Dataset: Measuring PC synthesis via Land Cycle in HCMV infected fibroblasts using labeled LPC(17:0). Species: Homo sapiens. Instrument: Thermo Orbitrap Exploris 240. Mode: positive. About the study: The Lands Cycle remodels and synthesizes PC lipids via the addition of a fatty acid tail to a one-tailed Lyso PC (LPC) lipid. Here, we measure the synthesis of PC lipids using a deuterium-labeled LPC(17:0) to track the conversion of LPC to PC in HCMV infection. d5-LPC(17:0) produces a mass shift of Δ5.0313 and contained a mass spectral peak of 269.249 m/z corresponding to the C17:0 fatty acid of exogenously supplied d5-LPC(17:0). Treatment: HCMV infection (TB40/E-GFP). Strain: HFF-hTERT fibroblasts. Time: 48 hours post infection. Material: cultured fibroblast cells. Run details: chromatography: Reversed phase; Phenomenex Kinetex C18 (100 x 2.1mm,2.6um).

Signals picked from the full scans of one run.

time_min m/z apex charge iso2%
1.88 595.1442 8.7e4 - -
1.88 429.2482 8.4e4 - -
1.88 578.1376 7.7e4 - -
1.89 346.9737 2.5e5 - -
1.89 350.9686 2.1e5 - -
1.89 309.1311 1.7e5 - -
1.89 267.1569 1.0e5 - -
1.89 415.0883 8.9e4 - -
1.89 439.0572 8.8e4 - -
1.89 761.1916 8.7e4 - -
1.89 479.0499 7.4e4 - -
1.89 806.2197 7.2e4 - -
1.90 425.3108 1.8e5 - -
1.90 239.1253 1.3e5 - -
1.90 247.1071 1.2e5 - -
1.90 393.0156 1.0e5 - -
1.90 237.1849 8.2e4 - -
1.91 436.2692 1.6e5 - -
1.91 516.1413 8.1e4 - -
1.91 322.9373 7.9e4 - -
1.92 328.1448 6.7e5 - -
1.92 274.2740 5.5e5 1 -
1.92 489.2247 1.9e5 - -
1.92 484.2693 1.4e5 - -
1.92 201.0245 1.3e5 - -
1.92 773.4931 1.1e5 - -
1.92 1084.3095 9.7e4 - -
1.92 444.3430 7.6e4 - -
1.92 253.1411 7.3e4 - -
1.92 573.0999 6.4e4 - -
1.93 424.9510 1.2e5 - -
1.93 209.1174 9.4e4 - -
1.93 255.1590 8.8e4 - -
1.95 755.2520 3.6e5 - -
1.95 996.2557 3.5e5 1 -
1.95 760.1877 2.3e5 - -
1.95 1040.2822 2.1e5 1 -
1.95 203.0038 2.0e5 - -
1.95 259.1693 1.3e5 - -
1.95 528.2228 1.1e5 - -
1.95 218.0190 9.8e4 - -
1.95 207.1016 9.6e4 - -
1.95 233.0319 6.5e4 - -
1.96 445.2365 4.1e5 1 -
1.96 397.2586 3.6e5 - -
1.96 253.1046 7.6e4 - -
1.96 404.1244 6.9e4 - -
1.96 321.0298 6.4e4 - -
1.97 341.1959 6.3e5 1 -
1.97 414.2850 5.5e5 1 -
1.97 347.0644 3.9e5 - -
1.97 285.1333 3.5e5 - -
1.97 439.2851 2.2e5 - -
1.97 498.3786 1.4e5 - -
1.97 444.2406 1.2e5 - -
1.97 483.2924 6.2e4 - -
1.98 349.1234 2.3e5 - -
1.98 467.0737 1.3e5 - -
1.98 762.2194 8.6e4 - -
1.98 700.2247 7.0e4 - -
1.98 454.1087 5.9e4 - -
1.98 370.7405 5.6e4 - -
1.99 323.1852 2.2e5 - -
1.99 441.2846 2.1e5 - -
1.99 998.2620 6.6e4 - -
2.00 489.2435 7.6e4 - -
2.01 474.1475 5.8e5 - -
2.01 626.2343 8.1e4 - -
2.01 419.3156 6.7e4 - -
2.03 406.2800 1.5e5 - -
2.03 502.1258 6.3e4 - -
2.04 484.2882 1.1e5 - -
2.05 756.2554 1.1e5 - -
2.05 305.3033 1.0e5 - -
2.05 497.1319 5.3e4 - -
2.06 432.1262 1.7e5 - -
2.06 343.2955 1.1e5 - -
2.07 559.4246 5.4e5 - -
2.07 338.2666 1.2e5 - -
2.07 602.4475 1.0e5 - -
2.07 424.0511 7.1e4 - -
2.07 492.1765 6.5e4 - -
2.07 573.0997 5.7e4 - -
2.09 309.2056 8.4e4 - -
2.11 711.2258 1.6e5 - -
2.11 223.0637 6.4e4 - -
2.13 486.2121 6.2e5 1 -
2.13 836.1878 2.4e5 - -
2.13 219.1744 8.0e4 - -
2.14 249.1825 6.3e5 1 -
2.14 304.2999 4.0e5 - -
2.14 531.2416 3.0e5 - -
2.14 1188.2978 1.7e5 - -
2.14 475.1499 1.5e5 - -
2.14 809.1685 9.4e4 - -
2.15 465.0321 1.6e5 - -
2.15 618.4690 6.5e4 - -
2.16 879.2109 2.4e5 - -
2.16 298.2740 9.6e4 - -
2.16 472.1965 7.8e4 - -
2.17 793.1642 3.2e5 - -
2.17 208.2060 1.4e5 - -
2.18 699.2557 1.5e5 - -
2.18 388.1002 8.9e4 - -
2.19 516.2226 1.8e5 - -
2.19 271.0789 7.4e4 - -
2.20 1232.3239 1.7e5 - -
2.20 209.1173 8.6e4 - -
2.21 645.1480 4.0e5 - -
2.21 833.2414 2.1e5 - -
2.21 1071.2544 1.3e5 - -
2.22 687.1685 2.2e5 - -
2.22 625.2365 1.5e5 - -
2.22 375.0957 1.1e5 - -
2.23 423.0477 3.6e5 - -
2.23 536.1651 2.1e5 - -
2.23 875.2580 1.6e5 - -
2.25 715.0326 3.3e5 - -
2.25 623.1659 3.2e5 - -
2.25 708.2652 1.7e5 - -
2.25 832.9483 1.3e5 - -
2.25 274.0943 1.3e5 - -
2.27 1028.2294 5.0e5 - -
2.27 717.0305 2.7e5 - -
2.27 268.1262 1.8e5 - -
2.28 488.1912 4.2e5 1 -
2.28 774.9891 2.3e5 - -
2.29 650.2220 2.6e5 - -
2.29 745.1728 2.1e5 - -
2.29 436.2693 2.0e5 - -
2.29 716.0357 1.4e5 - -
2.31 1220.2718 5.8e5 1 -
2.31 341.0656 3.3e5 - -
2.31 723.2840 2.9e5 - -
2.31 617.0916 2.5e5 - -
2.31 772.9915 2.5e5 - -
2.31 418.2586 1.9e5 - -
2.31 305.1595 1.8e5 - -
2.32 602.1240 5.0e5 - -
2.32 598.1709 4.8e5 - -
2.32 1214.3138 3.4e5 - -
2.32 768.9724 1.8e5 - -
2.32 1345.0980 1.8e5 - -
2.32 541.3945 1.7e5 - -
2.33 684.0938 4.4e5 1 -
2.33 668.1067 4.0e5 - -
2.34 307.2478 6.6e5 - -
2.34 1173.2955 5.2e5 - -
2.34 761.2205 3.2e5 - -
2.34 793.0496 1.6e5 - -
2.34 274.0943 1.5e5 - -
2.36 404.1241 5.0e5 - -
2.36 536.1656 2.4e5 - -
2.37 709.0161 3.3e5 - -
2.37 436.2691 2.4e5 - -
2.37 600.1404 2.0e5 - -
2.37 783.0186 1.2e5 - -
2.38 471.1646 3.9e5 1 -
2.39 550.1704 4.6e5 - -
2.39 608.1758 2.8e5 - -
2.39 478.3159 2.2e5 - -
2.39 978.2446 2.2e5 - -
2.39 1029.2335 1.6e5 - -
2.40 1040.2818 2.4e5 - -
2.40 445.1686 1.8e5 - -
2.40 1232.3268 1.2e5 - -
2.40 257.2670 1.0e5 - -
2.41 722.2802 6.6e5 - -
2.41 676.2385 6.0e5 - -
2.41 650.2229 3.2e5 - -
2.41 1191.2159 2.9e5 - -
2.41 986.2094 2.8e5 - -
2.41 659.1163 1.3e5 - -
2.42 1179.2544 3.3e5 - -
2.44 834.2390 2.0e5 - -
2.45 444.1653 6.3e5 - -
2.47 874.2550 4.1e5 - -
2.47 730.0772 1.8e5 - -
2.47 533.1440 1.8e5 - -
2.47 420.2439 1.2e5 - -
2.48 675.5081 3.7e5 - -
2.48 996.2553 1.4e5 - -
2.49 445.2365 1.5e5 - -
2.49 855.0189 1.0e5 - -
2.51 729.0736 4.0e5 - -
2.51 719.0442 3.4e5 - -
2.51 711.0139 2.1e5 - -
2.51 777.0042 1.3e5 - -
2.51 277.1797 1.1e5 - -
2.53 687.2012 2.5e5 - -
2.53 1238.2147 2.3e5 - -
2.53 1295.1751 2.2e5 - -
2.54 787.0325 2.3e5 - -
2.54 1215.3159 2.3e5 - -
2.54 489.1545 1.5e5 - -
2.54 498.3784 1.4e5 - -
2.55 720.0472 1.7e5 - -
2.55 208.2060 1.4e5 - -
2.55 1174.2990 1.4e5 - -
2.55 343.2955 8.8e4 - -
